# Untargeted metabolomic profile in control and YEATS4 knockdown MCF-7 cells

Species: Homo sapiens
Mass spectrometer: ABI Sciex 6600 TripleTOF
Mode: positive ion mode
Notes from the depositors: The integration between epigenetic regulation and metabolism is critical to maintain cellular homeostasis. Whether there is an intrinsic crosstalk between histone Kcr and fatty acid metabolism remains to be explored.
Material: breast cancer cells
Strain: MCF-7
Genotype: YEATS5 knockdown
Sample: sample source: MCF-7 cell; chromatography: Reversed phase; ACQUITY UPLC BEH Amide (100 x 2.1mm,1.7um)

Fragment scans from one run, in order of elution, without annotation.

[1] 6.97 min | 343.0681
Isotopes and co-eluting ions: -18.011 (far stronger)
- 41.041 (2)
- 56.050 (2)
- 70.069 (5)
- 71.068 (2)
- 72.083 (38)
- 84.047 (23)
- 88.041 (40)
- 91.054 (2)
- 97.031 (80)
- 98.035 (100)
- 102.058 (12)
- 113.039 (11)
- 114.047 (3)
- 130.055 (38)
- 132.082 (3)
- 136.051 (2)
- 148.066 (19)
- 157.066 (2)
- 158.052 (3)
- 175.130 (4)
- 185.066 (2)
- 209.069 (2)

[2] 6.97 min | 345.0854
- 40.963 (3)
- 56.048 (2)
- 84.044 (8)
- 97.034 (7)
- 98.035 (4)
- 98.985 (3)
- 112.046 (12)
- 136.067 (100)
- 148.063 (8)
- 164.062 (3)
- 173.097 (9)
- 174.081 (4)
- 176.063 (6)
- 190.080 (8)
- 191.076 (3)
- 192.058 (4)
- 202.079 (4)
- 218.079 (4)
- 219.105 (9)
- 229.094 (8)
- 230.075 (27)
- 247.105 (28)

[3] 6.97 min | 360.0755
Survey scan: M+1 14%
- 70.067 (17)
- 84.046 (9)
- 85.030 (9)
- 97.031 (9)
- 104.108 (4)
- 114.057 (4)
- 115.072 (4)
- 125.003 (4)
- 130.098 (4)
- 133.050 (4)
- 135.826 (4)
- 136.067 (17)
- 147.114 (4)
- 148.066 (4)
- 176.061 (9)
- 184.081 (100)
- 245.134 (9)
- 247.096 (9)
- 264.049 (9)
- 280.094 (9)
- 343.315 (9)
- 345.109 (9)

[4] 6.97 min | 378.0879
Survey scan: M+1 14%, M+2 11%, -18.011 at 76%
- 70.068 (2)
- 74.098 (2)
- 84.080 (4)
- 86.104 (4)
- 98.986 (2)
- 104.114 (4)
- 112.052 (2)
- 122.950 (2)
- 125.005 (2)
- 130.055 (2)
- 131.055 (2)
- 133.050 (2)
- 135.080 (4)
- 136.064 (2)
- 138.900 (2)
- 152.055 (4)
- 166.081 (8)
- 179.116 (4)
- 184.081 (100)
- 223.139 (4)
- 264.052 (67)
- 280.105 (6)

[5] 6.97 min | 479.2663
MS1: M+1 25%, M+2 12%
- 70.070 (2)
- 97.031 (2)
- 126.065 (1)
- 131.087 (1)
- 132.082 (1)
- 144.070 (2)
- 168.074 (2)
- 175.124 (4)
- 184.085 (4)
- 186.079 (2)
- 204.096 (2)
- 223.078 (2)
- 232.143 (4)
- 258.159 (5)
- 259.146 (6)
- 264.056 (4)
- 276.175 (43)
- 305.094 (2)
- 307.125 (2)
- 359.223 (2)
- 461.235 (2)
- 479.267 (100)

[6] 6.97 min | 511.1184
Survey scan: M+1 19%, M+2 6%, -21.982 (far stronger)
- 86.098 (16)
- 97.033 (8)
- 104.115 (5)
- 134.035 (15)
- 137.067 (5)
- 146.988 (10)
- 177.040 (5)
- 184.079 (5)
- 188.040 (5)
- 206.060 (63)
- 226.087 (14)
- 226.954 (100)
- 268.026 (8)
- 286.028 (19)
- 322.986 (19)
- 328.052 (38)
- 340.986 (22)
- 364.077 (8)
- 382.053 (14)
- 400.061 (22)
- 452.037 (85)
- 479.267 (13)

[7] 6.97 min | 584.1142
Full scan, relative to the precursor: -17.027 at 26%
- 97.031 (100)
- 176.997 (2)
- 227.073 (4)
- 274.985 (12)
- 292.994 (8)
- 307.046 (8)
- 405.026 (43)

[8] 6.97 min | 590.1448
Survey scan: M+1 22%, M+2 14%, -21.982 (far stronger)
- 97.031 (43)
- 200.934 (4)
- 227.075 (7)
- 274.978 (9)
- 278.091 (4)
- 292.989 (7)
- 296.100 (4)
- 296.972 (4)
- 307.056 (7)
- 314.972 (4)
- 317.038 (4)
- 330.028 (4)
- 330.692 (4)
- 348.055 (4)
- 405.015 (42)
- 427.007 (30)
- 428.016 (37)
- 443.085 (24)
- 461.094 (27)
- 572.132 (66)
- 584.186 (9)
- 590.142 (100)

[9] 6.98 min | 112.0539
- 40.907 (17)
- 42.034 (20)
- 43.030 (20)
- 46.984 (17)
- 47.914 (17)
- 50.047 (17)
- 50.929 (17)
- 52.018 (60)
- 54.015 (17)
- 56.049 (17)
- 57.003 (17)
- 58.996 (17)
- 67.034 (60)
- 68.015 (40)
- 68.907 (20)
- 69.047 (40)
- 74.968 (20)
- 82.048 (20)
- 83.055 (20)
- 94.045 (60)
- 95.026 (100)
- 98.015 (20)

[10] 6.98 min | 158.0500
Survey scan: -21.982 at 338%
- 42.059 (25)
- 43.020 (25)
- 56.049 (50)
- 57.939 (25)
- 67.026 (25)
- 68.045 (25)
- 69.050 (25)
- 70.070 (25)
- 72.084 (50)
- 73.918 (25)
- 74.998 (25)
- 78.109 (25)
- 81.048 (25)
- 82.049 (25)
- 83.062 (50)
- 84.065 (100)
- 84.907 (25)
- 85.066 (25)
- 91.905 (25)
- 93.050 (50)
- 95.033 (50)
- 110.076 (75)

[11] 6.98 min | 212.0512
- 43.030 (8)
- 43.921 (2)
- 44.050 (100)
- 69.048 (2)
- 80.978 (2)
- 87.057 (10)
- 90.057 (38)
- 98.000 (3)
- 104.987 (2)
- 114.069 (28)
- 115.054 (2)
- 123.000 (30)
- 123.982 (49)
- 132.080 (3)

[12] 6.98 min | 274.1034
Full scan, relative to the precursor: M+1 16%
- 67.054 (33)
- 83.047 (33)
- 84.044 (33)
- 90.061 (33)
- 95.053 (50)
- 98.099 (50)
- 99.059 (98)
- 107.052 (33)
- 112.055 (33)
- 120.050 (33)
- 121.030 (100)
- 122.998 (67)
- 123.984 (50)
- 138.059 (33)
- 141.056 (33)
- 150.058 (33)
- 167.037 (33)
- 169.063 (33)
- 171.086 (33)
- 181.069 (33)
- 184.081 (33)
- 197.050 (50)

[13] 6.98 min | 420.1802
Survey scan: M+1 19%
- 56.050 (2)
- 70.031 (2)
- 72.089 (2)
- 76.025 (2)
- 84.047 (36)
- 86.097 (6)
- 88.044 (28)
- 97.034 (5)
- 102.056 (24)
- 104.111 (95)
- 114.068 (2)
- 116.074 (11)
- 125.005 (5)
- 130.055 (76)
- 136.042 (2)
- 139.050 (2)
- 148.066 (24)
- 154.053 (2)
- 184.083 (5)
- 195.083 (4)
- 258.122 (100)
- 420.175 (14)

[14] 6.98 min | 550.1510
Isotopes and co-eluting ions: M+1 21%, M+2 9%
- 104.109 (6)
- 130.053 (7)
- 136.039 (8)
- 140.018 (3)
- 149.041 (4)
- 177.038 (100)
- 193.070 (4)
- 211.073 (14)
- 231.050 (54)
- 235.026 (8)
- 243.052 (39)
- 245.072 (12)
- 271.030 (18)
- 288.083 (4)
- 289.057 (5)
- 306.089 (15)
- 318.062 (15)
- 346.062 (10)
- 421.100 (78)
- 475.113 (24)
- 532.128 (4)
- 550.144 (14)

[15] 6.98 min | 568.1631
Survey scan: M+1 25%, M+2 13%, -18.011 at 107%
- 130.053 (4)
- 136.044 (5)
- 149.041 (2)
- 177.038 (96)
- 193.064 (3)
- 211.077 (7)
- 231.050 (29)
- 235.026 (4)
- 243.052 (16)
- 245.072 (8)
- 271.030 (6)
- 288.073 (5)
- 306.086 (17)
- 318.077 (2)
- 346.065 (8)
- 421.103 (100)
- 475.113 (25)
- 487.113 (2)
- 550.144 (47)

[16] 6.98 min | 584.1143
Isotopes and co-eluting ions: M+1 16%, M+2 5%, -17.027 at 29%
- 97.031 (100)
- 177.000 (2)
- 227.075 (5)
- 274.982 (10)
- 292.994 (8)
- 307.043 (8)
- 405.023 (49)
- 421.103 (3)

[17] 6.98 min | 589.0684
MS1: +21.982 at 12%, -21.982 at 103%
- 97.031 (12)
- 200.942 (5)
- 227.073 (2)
- 249.059 (3)
- 274.985 (3)
- 292.994 (3)
- 296.962 (5)
- 307.048 (5)
- 314.982 (4)
- 329.025 (6)
- 347.038 (3)
- 405.026 (24)
- 427.010 (100)

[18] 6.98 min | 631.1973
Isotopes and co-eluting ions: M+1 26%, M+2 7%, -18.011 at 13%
- 170.045 (3)
- 198.038 (2)
- 327.096 (100)
- 427.010 (7)

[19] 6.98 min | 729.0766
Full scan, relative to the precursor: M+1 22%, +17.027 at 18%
- 45.048 (5)
- 49.989 (5)
- 97.030 (100)
- 101.873 (5)
- 113.110 (5)
- 136.064 (11)
- 171.064 (5)
- 195.014 (11)
- 195.949 (5)
- 213.026 (16)
- 220.848 (5)
- 227.081 (11)
- 274.985 (21)
- 292.989 (16)
- 296.214 (5)
- 307.053 (11)
- 324.078 (5)
- 325.055 (91)
- 327.090 (81)
- 348.083 (11)
- 405.026 (98)
- 729.083 (21)

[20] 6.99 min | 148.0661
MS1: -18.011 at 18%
- 41.041 (6)
- 56.051 (21)
- 57.057 (6)
- 74.010 (6)
- 84.048 (100)
- 85.051 (24)
- 102.057 (3)
- 103.055 (3)

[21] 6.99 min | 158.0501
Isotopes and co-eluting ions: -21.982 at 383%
- 41.040 (29)
- 44.008 (33)
- 56.966 (33)
- 58.067 (33)
- 61.943 (33)
- 70.068 (100)
- 72.085 (33)
- 80.035 (33)
- 82.053 (33)
- 83.064 (33)
- 84.048 (100)
- 85.034 (67)
- 86.105 (33)
- 95.092 (33)
- 96.062 (33)
- 96.995 (33)
- 98.062 (33)
- 98.983 (33)
- 106.913 (33)
- 110.076 (100)
- 112.087 (33)
- 113.063 (33)

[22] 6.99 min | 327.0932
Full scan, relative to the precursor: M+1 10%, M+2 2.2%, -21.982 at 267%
- 66.033 (4)
- 70.068 (4)
- 94.030 (11)
- 97.032 (22)
- 98.033 (7)
- 98.989 (32)
- 112.055 (7)
- 136.067 (9)
- 140.110 (4)
- 152.033 (15)
- 156.030 (5)
- 170.049 (26)
- 179.046 (4)
- 180.035 (18)
- 196.183 (4)
- 198.044 (100)
- 229.098 (4)
- 235.140 (4)
- 239.070 (4)
- 265.089 (4)
- 309.083 (5)
- 327.093 (20)

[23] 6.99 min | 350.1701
- 46.066 (51)
- 70.068 (4)
- 84.047 (23)
- 88.042 (40)
- 97.030 (5)
- 98.035 (3)
- 99.038 (3)
- 102.056 (27)
- 112.047 (3)
- 119.035 (3)
- 130.056 (63)
- 136.064 (100)
- 137.064 (18)
- 138.073 (13)
- 144.068 (5)
- 148.065 (71)
- 157.068 (3)
- 158.052 (10)
- 180.033 (3)
- 185.055 (3)
- 195.083 (4)
- 223.088 (3)

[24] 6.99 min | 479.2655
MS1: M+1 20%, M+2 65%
- 84.046 (4)
- 100.054 (2)
- 102.059 (2)
- 126.060 (3)
- 130.061 (2)
- 136.069 (3)
- 144.085 (4)
- 148.065 (3)
- 171.126 (2)
- 175.126 (2)
- 186.083 (5)
- 195.083 (3)
- 204.096 (2)
- 214.180 (2)
- 215.123 (2)
- 232.154 (2)
- 258.168 (3)
- 259.144 (11)
- 276.177 (64)
- 359.218 (4)
- 461.253 (3)
- 479.270 (100)

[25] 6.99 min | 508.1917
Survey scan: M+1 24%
- 70.065 (3)
- 84.048 (3)
- 127.094 (3)
- 130.056 (3)
- 136.067 (3)
- 156.069 (27)
- 162.025 (5)
- 173.097 (100)
- 179.053 (7)
- 184.085 (5)
- 201.093 (5)
- 233.067 (14)
- 276.172 (8)
- 290.097 (5)
- 308.101 (8)
- 343.114 (5)
- 344.104 (13)
- 361.127 (18)
- 379.133 (8)
- 479.258 (18)
- 490.173 (7)
- 508.190 (7)

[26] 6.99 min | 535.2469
- 70.071 (6)
- 84.021 (3)
- 97.032 (6)
- 112.052 (3)
- 126.060 (6)
- 138.061 (6)
- 144.070 (6)
- 156.074 (6)
- 173.096 (12)
- 186.079 (12)
- 199.111 (17)
- 204.092 (9)
- 212.054 (6)
- 217.086 (12)
- 227.113 (29)
- 231.102 (6)
- 235.105 (6)
- 314.154 (6)
- 323.054 (6)
- 332.153 (100)
- 361.127 (6)
- 535.245 (12)

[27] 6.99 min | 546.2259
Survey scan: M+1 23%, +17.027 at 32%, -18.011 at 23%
- 84.046 (6)
- 124.065 (6)
- 126.058 (28)
- 129.101 (6)
- 136.074 (6)
- 138.058 (17)
- 144.068 (6)
- 145.051 (6)
- 163.056 (6)
- 164.853 (6)
- 168.075 (17)
- 186.083 (17)
- 204.092 (100)
- 222.105 (41)
- 264.120 (11)
- 318.150 (11)
- 332.165 (28)
- 366.163 (11)
- 384.174 (11)
- 450.031 (11)
- 528.206 (17)
- 535.222 (11)

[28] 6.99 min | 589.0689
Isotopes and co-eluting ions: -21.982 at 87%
- 200.944 (6)
- 227.075 (2)
- 249.061 (3)
- 296.964 (7)
- 314.974 (4)
- 329.022 (8)
- 347.035 (4)
- 384.011 (2)
- 427.013 (100)

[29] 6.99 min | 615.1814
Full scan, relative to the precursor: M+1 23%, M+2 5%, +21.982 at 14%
- 112.055 (100)
- 324.075 (33)
- 427.007 (14)

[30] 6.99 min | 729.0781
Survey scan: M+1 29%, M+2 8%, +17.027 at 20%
- 66.978 (3)
- 97.030 (54)
- 112.056 (34)
- 143.819 (3)
- 177.006 (3)
- 182.208 (3)
- 195.014 (6)
- 213.030 (9)
- 227.081 (3)
- 228.212 (3)
- 242.734 (3)
- 274.987 (12)
- 292.989 (15)
- 294.118 (3)
- 307.043 (12)
- 307.844 (3)
- 324.073 (15)
- 325.053 (55)
- 403.754 (6)
- 405.023 (100)
- 703.109 (6)
- 729.083 (9)

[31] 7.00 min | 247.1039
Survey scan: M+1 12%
- 83.040 (2)
- 84.047 (2)
- 119.039 (3)
- 136.069 (100)
- 148.068 (9)

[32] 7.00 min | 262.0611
- 43.058 (5)
- 44.054 (2)
- 60.057 (5)
- 70.069 (5)
- 71.076 (5)
- 84.047 (9)
- 85.069 (5)
- 86.100 (52)
- 112.041 (5)
- 119.038 (5)
- 130.053 (7)
- 133.066 (5)
- 136.070 (76)
- 142.036 (12)
- 148.065 (5)
- 158.956 (9)
- 166.960 (7)
- 184.973 (100)
- 202.083 (5)
- 202.987 (7)
- 230.090 (5)
- 244.043 (7)

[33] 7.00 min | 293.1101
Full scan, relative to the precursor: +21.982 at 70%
- 42.034 (3)
- 56.050 (3)
- 60.046 (7)
- 70.064 (3)
- 74.063 (4)
- 84.048 (3)
- 86.061 (6)
- 88.041 (15)
- 102.060 (9)
- 114.056 (17)
- 132.067 (100)
- 136.936 (3)
- 160.064 (53)
- 184.971 (7)
- 192.965 (3)

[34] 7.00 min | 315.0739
- 56.051 (9)
- 70.065 (35)
- 72.081 (9)
- 75.057 (9)
- 84.083 (4)
- 85.039 (4)
- 86.027 (9)
- 96.048 (18)
- 97.031 (100)
- 97.951 (4)
- 114.056 (13)
- 115.090 (4)
- 117.066 (9)
- 124.031 (4)
- 129.111 (4)
- 132.074 (13)
- 153.078 (9)
- 154.018 (13)
- 160.064 (18)
- 182.054 (22)
- 239.061 (9)
- 257.083 (40)

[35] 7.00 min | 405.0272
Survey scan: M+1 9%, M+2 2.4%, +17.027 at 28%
- 69.034 (3)
- 97.031 (100)
- 113.036 (4)
- 178.956 (3)
- 227.079 (2)
- 315.084 (2)

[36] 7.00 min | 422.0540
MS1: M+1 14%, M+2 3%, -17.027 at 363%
- 97.033 (100)
- 113.037 (4)
- 227.075 (4)

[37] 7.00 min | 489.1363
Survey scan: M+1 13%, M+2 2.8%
- 97.031 (7)
- 184.079 (27)
- 226.091 (4)
- 264.049 (100)
- 280.103 (3)
- 360.076 (30)
- 378.083 (12)
- 489.138 (3)

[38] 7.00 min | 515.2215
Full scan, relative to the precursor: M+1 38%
- 70.067 (2)
- 180.095 (100)
- 184.079 (6)
- 226.087 (2)
- 264.052 (17)
- 360.071 (9)
- 378.083 (5)
- 489.138 (2)
- 489.284 (2)

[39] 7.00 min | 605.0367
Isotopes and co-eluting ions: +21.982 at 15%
- 144.075 (14)
- 147.081 (5)
- 164.906 (5)
- 168.068 (9)
- 175.098 (5)
- 180.097 (100)
- 186.081 (30)
- 204.092 (50)
- 210.988 (5)
- 216.906 (5)
- 258.127 (9)
- 263.155 (9)
- 328.954 (9)
- 330.937 (9)
- 362.999 (14)
- 378.972 (9)
- 393.120 (9)
- 399.971 (9)
- 442.981 (80)
- 543.093 (9)
- 587.158 (9)
- 605.038 (14)

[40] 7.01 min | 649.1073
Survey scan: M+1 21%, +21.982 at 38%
- 97.031 (89)
- 112.055 (16)
- 138.059 (8)
- 142.980 (8)
- 144.066 (8)
- 166.063 (8)
- 168.068 (8)
- 180.108 (16)
- 186.081 (16)
- 195.010 (8)
- 204.094 (16)
- 213.030 (31)
- 222.924 (16)
- 226.085 (8)
- 227.079 (8)
- 324.058 (16)
- 325.058 (100)
- 348.081 (39)
- 442.975 (16)
- 445.021 (16)
- 446.015 (16)
- 460.982 (16)

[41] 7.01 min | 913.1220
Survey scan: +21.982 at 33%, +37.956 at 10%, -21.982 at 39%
- 45.983 (5)
- 64.017 (5)
- 75.925 (5)
- 80.010 (5)
- 97.033 (5)
- 104.865 (5)
- 193.123 (5)
- 294.970 (5)
- 325.070 (10)
- 339.687 (5)
- 346.060 (10)
- 347.049 (15)
- 348.076 (5)
- 381.314 (5)
- 383.929 (5)
- 427.010 (87)
- 509.099 (15)
- 557.938 (10)
- 589.063 (100)
- 649.410 (10)
- 751.047 (39)
- 913.116 (10)

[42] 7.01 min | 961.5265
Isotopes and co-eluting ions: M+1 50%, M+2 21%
- 164.143 (1)
- 189.881 (1)
- 220.138 (1)
- 220.977 (1)
- 244.164 (1)
- 263.953 (1)
- 296.824 (1)
- 338.985 (1)
- 346.060 (1)
- 348.057 (1)
- 357.728 (1)
- 364.023 (1)
- 366.155 (1)
- 417.225 (1)
- 427.001 (3)
- 441.303 (1)
- 592.130 (3)
- 682.983 (3)
- 751.058 (3)
- 913.481 (3)
- 958.551 (3)
- 961.517 (100)

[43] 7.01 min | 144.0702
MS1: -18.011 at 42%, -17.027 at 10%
- 40.992 (43)
- 41.911 (43)
- 44.068 (43)
- 51.895 (43)
- 52.979 (43)
- 55.054 (50)
- 56.047 (43)
- 57.038 (50)
- 58.067 (43)
- 59.073 (43)
- 60.057 (43)
- 63.067 (43)
- 64.943 (43)
- 65.901 (43)
- 68.051 (43)
- 70.030 (100)
- 83.021 (50)
- 92.012 (50)
- 96.071 (50)
- 102.971 (50)
- 109.070 (50)
- 141.096 (50)

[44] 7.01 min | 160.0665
- 42.035 (33)
- 45.035 (33)
- 55.054 (67)
- 58.994 (67)
- 68.051 (33)
- 70.067 (100)
- 71.050 (33)
- 71.955 (33)
- 77.045 (33)
- 81.059 (33)
- 83.054 (67)
- 86.005 (67)
- 87.030 (33)
- 98.958 (33)
- 100.080 (100)
- 100.956 (33)
- 110.072 (29)
- 111.848 (29)
- 114.039 (100)
- 129.120 (33)
- 148.971 (33)
- 160.065 (33)

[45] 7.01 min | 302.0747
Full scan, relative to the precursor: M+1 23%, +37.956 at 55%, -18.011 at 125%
- 51.908 (8)
- 57.071 (8)
- 58.069 (8)
- 60.048 (17)
- 70.068 (17)
- 80.059 (17)
- 81.034 (8)
- 84.046 (17)
- 96.047 (25)
- 98.064 (17)
- 99.992 (8)
- 105.058 (8)
- 108.045 (25)
- 109.004 (8)
- 126.057 (100)
- 138.058 (34)
- 144.073 (25)
- 150.064 (17)
- 168.077 (25)
- 186.089 (34)
- 206.030 (25)
- 248.046 (25)

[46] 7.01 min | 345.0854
- 72.081 (2)
- 73.085 (2)
- 84.051 (4)
- 94.033 (4)
- 97.030 (4)
- 98.983 (2)
- 112.043 (33)
- 123.056 (4)
- 130.090 (2)
- 136.067 (100)
- 148.070 (9)
- 164.066 (6)
- 174.081 (4)
- 176.063 (8)
- 190.080 (11)
- 201.099 (4)
- 202.079 (6)
- 218.085 (4)
- 219.101 (15)
- 229.091 (15)
- 230.073 (28)
- 247.104 (37)

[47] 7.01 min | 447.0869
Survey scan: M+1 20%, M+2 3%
- 97.033 (3)
- 112.055 (100)
- 220.044 (3)
- 324.078 (7)

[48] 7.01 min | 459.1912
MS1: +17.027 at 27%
- 43.942 (3)
- 57.998 (3)
- 69.038 (3)
- 70.068 (6)
- 84.049 (3)
- 97.031 (16)
- 98.032 (3)
- 102.065 (6)
- 103.992 (3)
- 104.112 (3)
- 108.029 (3)
- 110.905 (3)
- 112.053 (100)
- 122.109 (3)
- 124.018 (3)
- 127.103 (3)
- 134.048 (3)
- 135.051 (6)
- 148.065 (6)
- 154.177 (3)
- 241.091 (10)
- 259.108 (10)

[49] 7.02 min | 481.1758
- 60.048 (12)
- 129.068 (12)
- 130.056 (12)
- 154.048 (18)
- 171.086 (12)
- 189.095 (100)
- 190.098 (12)
- 199.078 (12)
- 217.094 (24)
- 226.172 (18)
- 244.173 (52)
- 256.133 (12)
- 277.173 (18)
- 290.119 (12)
- 334.107 (18)
- 352.133 (18)
- 357.257 (18)
- 361.175 (24)
- 389.179 (24)
- 401.155 (12)
- 403.207 (12)
- 481.173 (54)

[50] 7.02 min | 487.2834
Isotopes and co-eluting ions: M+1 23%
- 70.067 (2)
- 116.071 (1)
- 129.106 (1)
- 140.021 (1)
- 212.145 (1)
- 226.132 (1)
- 229.134 (1)
- 237.144 (1)
- 326.191 (4)
- 336.178 (1)
- 370.227 (1)
- 381.202 (1)
- 383.224 (2)
- 386.036 (1)
- 398.233 (1)
- 416.247 (9)
- 445.265 (1)
- 452.240 (1)
- 453.218 (1)
- 457.260 (1)
- 470.252 (6)
- 487.284 (100)

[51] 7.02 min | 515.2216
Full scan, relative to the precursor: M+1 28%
- 143.019 (2)
- 180.093 (100)
- 416.255 (2)
- 487.278 (25)

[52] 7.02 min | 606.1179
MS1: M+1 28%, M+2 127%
- 86.097 (6)
- 161.006 (3)
- 169.101 (3)
- 180.093 (61)
- 181.100 (6)
- 184.066 (6)
- 186.083 (3)
- 187.116 (3)
- 202.069 (10)
- 204.096 (13)
- 312.065 (6)
- 333.083 (6)
- 346.041 (6)
- 355.093 (6)
- 402.110 (6)
- 403.204 (53)
- 442.987 (6)
- 443.993 (6)
- 477.137 (40)
- 531.075 (6)
- 588.102 (39)
- 606.120 (100)

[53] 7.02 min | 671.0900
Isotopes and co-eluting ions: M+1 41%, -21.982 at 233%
- 54.907 (3)
- 55.909 (3)
- 72.082 (3)
- 73.987 (3)
- 75.899 (3)
- 84.075 (3)
- 113.046 (3)
- 120.962 (7)
- 123.058 (3)
- 126.064 (3)
- 136.064 (3)
- 154.875 (3)
- 168.063 (3)
- 204.090 (7)
- 235.006 (10)
- 324.050 (10)
- 347.041 (100)
- 370.076 (7)
- 371.150 (7)
- 477.128 (10)
- 588.102 (14)
- 606.113 (7)

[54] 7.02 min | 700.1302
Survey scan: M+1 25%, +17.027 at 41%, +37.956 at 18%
- 97.033 (50)
- 180.095 (100)
- 189.811 (25)
- 208.123 (25)
- 211.069 (25)
- 221.088 (25)
- 278.994 (25)
- 284.149 (25)
- 290.186 (25)
- 300.063 (25)
- 307.058 (25)
- 333.704 (25)
- 334.770 (25)
- 346.055 (50)
- 347.049 (75)
- 353.020 (25)
- 358.398 (25)
- 396.129 (25)
- 398.112 (25)
- 399.434 (50)
- 405.032 (75)
- 554.305 (50)

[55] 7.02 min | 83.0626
- 42.037 (100)
- 43.909 (10)
- 48.898 (12)
- 50.076 (10)
- 52.042 (10)
- 56.050 (12)
- 59.898 (10)
- 67.045 (10)
- 67.881 (10)
- 69.096 (10)
- 72.075 (10)
- 75.090 (10)
- 77.935 (10)
- 78.043 (10)
- 78.998 (10)
- 80.110 (10)
- 83.064 (12)

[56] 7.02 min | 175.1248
- 43.030 (3)
- 60.057 (15)
- 68.052 (3)
- 70.067 (100)
- 71.052 (5)
- 84.083 (13)
- 100.994 (3)
- 111.059 (3)
- 116.077 (3)
- 130.104 (5)
- 147.027 (3)
- 157.048 (3)
- 158.094 (3)

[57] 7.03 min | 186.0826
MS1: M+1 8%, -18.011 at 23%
- 43.023 (24)
- 53.039 (24)
- 60.057 (36)
- 69.036 (24)
- 70.065 (36)
- 80.051 (24)
- 81.034 (24)
- 83.063 (24)
- 84.044 (24)
- 86.099 (36)
- 96.047 (100)
- 97.034 (36)
- 98.062 (48)
- 99.049 (24)
- 101.019 (24)
- 103.004 (24)
- 108.045 (24)
- 109.032 (36)
- 112.078 (24)
- 126.057 (48)
- 138.059 (36)
- 144.071 (24)

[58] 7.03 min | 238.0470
- 55.017 (18)
- 58.994 (18)
- 73.029 (27)
- 74.991 (18)
- 85.012 (27)
- 86.010 (27)
- 86.988 (18)
- 96.049 (18)
- 97.035 (18)
- 102.985 (100)
- 105.002 (27)
- 108.049 (18)
- 114.005 (27)
- 120.999 (60)
- 125.074 (18)
- 126.061 (36)
- 132.011 (27)
- 133.001 (36)
- 148.993 (27)
- 156.020 (36)
- 174.027 (27)
- 184.022 (27)

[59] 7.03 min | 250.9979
- 45.035 (3)
- 59.053 (7)
- 69.036 (3)
- 70.065 (3)
- 73.030 (3)
- 78.987 (3)
- 84.048 (14)
- 85.025 (3)
- 86.067 (3)
- 87.049 (3)
- 95.096 (3)
- 96.051 (7)
- 98.061 (3)
- 130.055 (14)
- 142.053 (10)
- 152.078 (7)
- 158.956 (25)
- 170.086 (7)
- 176.961 (7)
- 188.097 (7)
- 196.972 (22)
- 223.981 (100)

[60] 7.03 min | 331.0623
- 70.071 (22)
- 97.994 (22)
- 98.984 (69)
- 123.059 (22)
- 128.006 (22)
- 130.090 (22)
- 136.067 (22)
- 157.099 (22)
- 163.065 (22)
- 179.055 (22)
- 181.069 (54)
- 182.081 (22)
- 183.057 (22)
- 195.051 (32)
- 207.054 (72)
- 225.061 (100)
- 230.084 (22)
- 243.072 (22)
- 244.177 (22)
- 251.055 (22)
- 269.051 (32)
- 286.073 (22)

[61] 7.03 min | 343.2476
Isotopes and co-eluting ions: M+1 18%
- 70.064 (8)
- 72.083 (100)
- 97.031 (36)
- 98.035 (32)
- 123.062 (3)
- 169.105 (3)
- 175.126 (5)
- 245.092 (4)

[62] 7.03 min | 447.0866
- 97.030 (3)
- 112.053 (100)
- 324.070 (5)

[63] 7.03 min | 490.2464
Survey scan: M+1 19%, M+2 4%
- 70.064 (1)
- 74.062 (1)
- 112.055 (11)
- 115.090 (2)
- 184.087 (1)
- 201.101 (2)
- 241.139 (4)
- 264.052 (4)
- 265.057 (5)
- 273.128 (5)
- 322.166 (3)
- 324.073 (2)
- 329.214 (2)
- 357.199 (9)
- 360.071 (2)
- 361.069 (2)
- 374.185 (3)
- 375.211 (13)
- 428.210 (2)
- 446.223 (2)
- 455.207 (2)
- 490.245 (100)
